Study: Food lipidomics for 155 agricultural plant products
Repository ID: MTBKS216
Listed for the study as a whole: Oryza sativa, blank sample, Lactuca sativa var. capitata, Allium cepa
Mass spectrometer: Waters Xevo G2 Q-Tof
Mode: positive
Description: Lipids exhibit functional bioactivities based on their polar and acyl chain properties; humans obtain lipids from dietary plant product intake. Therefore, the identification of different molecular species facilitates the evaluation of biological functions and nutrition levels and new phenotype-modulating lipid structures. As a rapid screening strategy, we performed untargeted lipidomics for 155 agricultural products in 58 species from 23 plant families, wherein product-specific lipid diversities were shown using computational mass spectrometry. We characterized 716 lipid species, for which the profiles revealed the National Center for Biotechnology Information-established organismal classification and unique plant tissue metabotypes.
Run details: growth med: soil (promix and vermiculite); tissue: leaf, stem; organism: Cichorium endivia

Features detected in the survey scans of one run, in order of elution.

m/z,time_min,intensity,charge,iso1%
893.568,11.95,4.1e2,-,-
1170.099,11.95,3.1e2,-,-
170.124,11.95,9.0e2,-,-
690.503,11.96,1.1e3,1,35
691.520,11.96,5.7e2,-,-
758.565,11.96,5.6e2,-,-
409.388,11.96,3.0e2,-,-
169.130,11.97,8.8e2,-,-
190.954,11.97,7.1e2,-,-
450.352,11.97,3.4e2,-,-
111.087,11.97,5.6e2,-,-
575.509,11.98,3.2e2,-,-
715.517,11.98,6.8e2,-,-
893.548,12.00,3.7e2,-,-
523.506,12.00,3.2e2,-,-
241.199,12.00,3.1e2,-,-
1298.218,12.00,2.9e2,-,-
190.958,12.00,5.5e2,-,-
695.469,12.00,4.3e2,-,-
949.937,12.00,4.1e2,-,-
758.568,12.00,3.2e2,-,-
712.498,12.01,5.6e2,-,-
409.383,12.01,5.2e2,-,-
872.589,12.01,6.6e2,-,-
536.434,12.01,5.1e2,-,-
688.501,12.01,3.6e2,-,-
139.122,12.01,3.3e2,-,-
190.953,12.02,5.0e2,-,-
207.159,12.02,3.1e2,-,-
188.959,12.03,4.2e2,-,-
338.331,12.03,3.1e2,-,-
690.509,12.03,1.1e3,-,-
171.146,12.03,4.7e2,-,-
147.931,12.03,7.0e2,-,-
695.482,12.03,4.3e2,-,-
151.123,12.04,3.1e2,-,-
893.536,12.04,3.0e2,-,-
695.452,12.04,4.1e2,-,-
716.512,12.04,3.8e2,-,-
171.150,12.04,3.7e2,-,-
129.100,12.05,3.0e2,-,-
872.564,12.06,5.5e2,-,-
990.955,12.06,3.3e2,-,-
191.066,12.06,3.0e2,-,-
714.504,12.06,1.2e3,-,-
167.032,12.06,4.5e2,-,-
1366.285,12.06,4.1e2,-,-
537.451,12.06,3.8e2,-,-
695.466,12.07,4.4e2,-,-
141.085,12.07,4.1e2,-,-
391.282,12.07,1.2e3,-,-
697.486,12.07,3.7e2,-,-
893.570,12.07,3.5e2,-,-
151.116,12.08,3.9e2,-,-
719.463,12.08,4.7e2,-,-
713.493,12.08,4.2e2,-,-
690.518,12.09,9.5e2,1,53
183.145,12.09,4.1e2,-,-
871.593,12.10,7.2e2,-,-
712.493,12.10,6.2e2,-,-
716.521,12.10,4.3e2,-,-
697.477,12.10,3.3e2,-,-
227.194,12.10,3.1e2,-,-
536.438,12.10,5.7e2,-,-
392.291,12.10,3.9e2,-,-
114.092,12.10,4.7e2,-,-
950.952,12.11,4.1e2,-,-
129.099,12.11,3.2e2,-,-
673.485,12.11,3.0e2,-,-
523.494,12.11,2.9e2,-,-
696.474,12.11,7.9e2,-,-
147.927,12.11,7.6e2,-,-
695.477,12.11,6.4e2,-,-
688.483,12.11,4.2e2,-,-
575.498,12.12,5.5e2,-,-
893.555,12.12,4.5e2,-,-
872.555,12.12,3.1e2,-,-
695.436,12.12,2.9e2,-,-
716.509,12.13,7.1e2,-,-
151.115,12.13,6.3e2,-,-
716.531,12.13,4.0e2,-,-
690.502,12.14,1.1e3,-,-
170.126,12.14,1.1e3,-,-
149.022,12.14,8.5e2,-,-
241.198,12.14,5.1e2,-,-
523.517,12.14,4.8e2,-,-
713.496,12.14,3.0e2,-,-
392.290,12.15,4.5e2,-,-
188.951,12.15,8.1e2,-,-
695.467,12.15,6.0e2,-,-
575.510,12.15,3.0e2,-,-
871.582,12.16,8.1e2,-,-
114.089,12.16,3.3e2,-,-
410.393,12.16,3.1e2,-,-
128.107,12.16,3.9e2,-,-
169.125,12.16,5.5e2,-,-
536.439,12.16,4.4e2,-,-
697.489,12.17,2.9e2,-,-
523.509,12.17,4.9e2,-,-
893.549,12.17,4.0e2,-,-
125.107,12.17,3.8e2,-,-
118.083,12.17,3.0e2,-,-
171.145,12.18,3.7e2,-,-
199.170,12.18,2.9e2,-,-
391.283,12.18,1.4e3,1,30
714.489,12.18,5.1e2,-,-
129.096,12.19,5.7e2,-,-
183.144,12.19,3.7e2,-,-
338.340,12.19,3.2e2,-,-
409.382,12.19,1.1e3,-,-
948.922,12.19,1.2e3,-,-
118.087,12.19,3.1e2,-,-
190.956,12.20,9.6e2,-,-
690.509,12.22,1.1e3,-,-
149.021,12.22,7.6e2,-,-
130.047,12.22,4.1e2,-,-
149.929,12.22,9.0e2,-,-
188.956,12.22,8.7e2,-,-
712.501,12.22,6.5e2,1,53
128.103,12.22,4.6e2,-,-
717.457,12.22,4.4e2,-,-
719.457,12.22,4.3e2,-,-
338.342,12.22,3.6e2,-,-
714.512,12.23,9.2e2,-,-
719.475,12.23,3.7e2,-,-
209.076,12.23,3.4e2,-,-
111.090,12.23,3.2e2,-,-
990.988,12.23,4.0e2,-,-
241.197,12.24,3.8e2,-,-
716.520,12.24,5.4e2,-,-
129.101,12.24,5.2e2,-,-
712.493,12.25,7.8e2,-,-
871.574,12.25,7.0e2,-,-
714.531,12.26,7.1e2,-,-
111.088,12.27,3.8e2,-,-
409.375,12.27,9.0e2,-,-
948.902,12.27,4.8e2,-,-
715.519,12.27,4.2e2,-,-
279.155,12.28,5.3e2,-,-
129.095,12.28,4.1e2,-,-
167.032,12.28,3.9e2,-,-
139.121,12.28,3.5e2,-,-
690.510,12.29,1.2e3,-,-
199.166,12.29,5.4e2,-,-
695.469,12.29,4.9e2,-,-
183.147,12.29,4.2e2,-,-
715.509,12.29,4.2e2,-,-
167.029,12.29,3.7e2,-,-
392.290,12.29,3.5e2,-,-
894.544,12.30,4.2e2,-,-
599.517,12.30,3.3e2,-,-
188.953,12.30,3.9e2,-,-
241.202,12.30,3.8e2,-,-
149.929,12.31,8.5e2,-,-
188.962,12.31,3.8e2,-,-
691.498,12.31,3.6e2,-,-
673.483,12.32,3.2e2,-,-
873.590,12.32,4.1e2,-,-
207.156,12.32,3.5e2,-,-
171.145,12.33,3.0e2,-,-
688.477,12.33,4.4e2,-,-
758.568,12.33,3.9e2,-,-
125.106,12.34,3.9e2,-,-
716.512,12.34,3.8e2,-,-
409.381,12.34,9.7e2,-,-
149.926,12.34,6.8e2,-,-
167.034,12.34,3.9e2,-,-
170.127,12.35,9.6e2,-,-
149.023,12.35,8.1e2,-,-
125.101,12.35,3.3e2,-,-
695.448,12.36,4.3e2,-,-
871.581,12.37,6.9e2,-,-
688.488,12.37,4.9e2,-,-
111.086,12.37,5.8e2,-,-
695.463,12.37,4.8e2,-,-
893.537,12.37,4.3e2,-,-
129.104,12.37,3.6e2,-,-
139.119,12.37,2.9e2,-,-
872.587,12.38,5.6e2,-,-
419.314,12.38,3.6e2,-,-
149.930,12.39,1.3e3,-,-
151.120,12.40,4.1e2,-,-
125.104,12.40,3.3e2,-,-
171.134,12.40,5.2e2,-,-
129.101,12.41,3.8e2,-,-
391.277,12.41,9.9e2,-,-
241.200,12.42,4.9e2,-,-
155.117,12.42,3.0e2,-,-
719.465,12.42,4.4e2,-,-
171.146,12.42,3.6e2,-,-
690.504,12.43,9.5e2,-,-
149.024,12.43,9.2e2,-,-
575.504,12.43,3.8e2,-,-
147.931,12.45,1.2e3,-,-
690.513,12.45,1.1e3,-,-
871.584,12.45,7.6e2,-,-
167.032,12.45,5.2e2,-,-
114.090,12.45,4.4e2,-,-
692.517,12.46,3.2e2,-,-
714.504,12.46,1.1e3,1,36
